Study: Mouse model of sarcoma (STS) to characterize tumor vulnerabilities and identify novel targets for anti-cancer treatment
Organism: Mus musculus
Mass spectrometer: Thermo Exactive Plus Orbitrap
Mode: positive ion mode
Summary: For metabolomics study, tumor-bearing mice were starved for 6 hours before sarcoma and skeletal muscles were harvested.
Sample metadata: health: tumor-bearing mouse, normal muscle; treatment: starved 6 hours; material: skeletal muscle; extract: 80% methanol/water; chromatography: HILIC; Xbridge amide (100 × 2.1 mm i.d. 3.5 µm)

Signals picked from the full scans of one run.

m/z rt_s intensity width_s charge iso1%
394.216 466 5.0e6 5 1 10
109.029 466 3.1e6 5 - -
132.060 466 2.6e6 6 - -
492.194 466 2.4e6 6 1 15
264.143 466 2.3e6 6 - -
754.331 466 1.6e6 5 - -
87.079 466 1.0e6 7 - -
852.308 466 9.7e5 5 - -
656.355 466 9.0e5 5 - -
578.417 466 5.4e5 7 1 25
654.246 467 3.0e6 6 1 24
785.316 467 1.7e6 5 1 36
559.107 467 1.1e6 7 - -
90.055 468 2.4e7 7 - -
795.186 468 1.6e6 5 1 30
136.048 468 1.0e6 9 - -
116.011 468 5.6e5 5 - -
162.113 469 3.1e8 6 1 8
664.117 469 6.3e6 6 1 24
123.056 469 1.3e6 7 - -
163.110 469 1.1e6 6 - -
85.029 469 9.6e5 5 - -
332.562 469 8.5e5 6 2 23
136.062 469 6.1e5 8 - -
104.107 470 2.8e7 3 - -
428.037 470 4.5e6 9 1 10
392.107 470 2.1e6 6 - -
350.085 470 1.8e6 6 1 11
74.060 470 1.3e6 5 - -
102.091 470 7.0e5 6 - -
175.108 470 5.6e5 8 - -
127.039 472 2.6e7 6 1 6
98.984 472 2.4e7 7 - -
521.067 472 2.2e7 5 1 12
225.016 472 2.0e7 7 1 7
243.027 472 1.9e7 7 1 6
261.037 472 1.4e7 7 1 7
207.006 472 1.2e7 6 1 7
380.096 472 5.7e6 6 1 11
278.064 472 5.2e6 7 1 8
109.029 472 5.2e6 7 1 8
503.057 472 3.3e6 5 1 14
609.085 472 1.1e6 7 1 19
781.097 472 8.2e5 5 - -
140.995 472 7.2e5 7 - -
194.118 472 7.1e5 13 1 12
81.034 472 6.2e5 8 - -
129.066 472 5.5e5 9 - -
336.069 473 1.7e7 6 1 9
120.066 473 7.5e6 8 1 5
76.039 473 3.5e6 5 1 3
283.019 473 2.6e6 7 1 7
348.071 473 2.0e6 19 1 12
613.160 473 1.8e6 6 1 25
76.076 473 1.5e6 5 - -
102.055 473 1.3e6 10 - -
339.097 473 1.3e6 6 1 9
543.051 473 5.7e5 6 - -
229.155 474 1.2e8 6 1 12
322.071 474 4.0e6 6 1 10
84.044 474 2.1e6 5 - -
307.084 474 8.8e5 6 2 21
230.152 474 8.2e5 6 - -
126.022 475 1.0e6 34 - -
98.975 475 1.0e6 8 - -
508.004 475 5.5e5 6 1 13
104.107 476 1.2e8 7 1 0
84.044 476 2.2e7 5 1 5
105.110 476 6.6e6 10 1 2
198.089 476 4.9e6 9 1 6
407.106 476 1.4e6 6 1 16
329.159 476 6.9e5 8 1 13
147.077 477 1.5e8 6 1 0
130.050 477 1.2e8 6 1 5
258.110 477 8.5e7 6 1 9
84.044 477 2.4e7 8 1 5
148.080 477 8.7e6 6 1 1
133.080 477 3.9e6 7 - -
101.071 477 2.5e6 6 1 4
148.074 477 1.2e6 7 - -
495.124 477 1.1e6 7 1 16
152.093 477 1.0e6 6 - -
135.067 477 7.8e5 7 - -
389.180 477 7.0e5 6 1 13
241.155 479 3.4e6 7 1 12
169.059 479 2.9e6 7 1 6
280.092 479 9.1e5 6 1 8
176.128 480 3.4e6 6 1 8
104.107 481 7.5e7 5 - -
146.118 481 4.0e7 5 1 8
106.050 481 9.3e6 6 1 3
357.214 481 7.0e6 6 1 16
88.039 481 8.9e5 5 - -
366.080 481 7.0e5 5 - -
160.133 482 3.2e8 4 1 13
216.063 482 4.0e6 6 1 7
133.061 482 3.0e6 8 1 5
142.027 482 1.2e6 14 - -
176.103 483 2.4e7 7 1 6
159.077 483 1.9e7 5 1 5
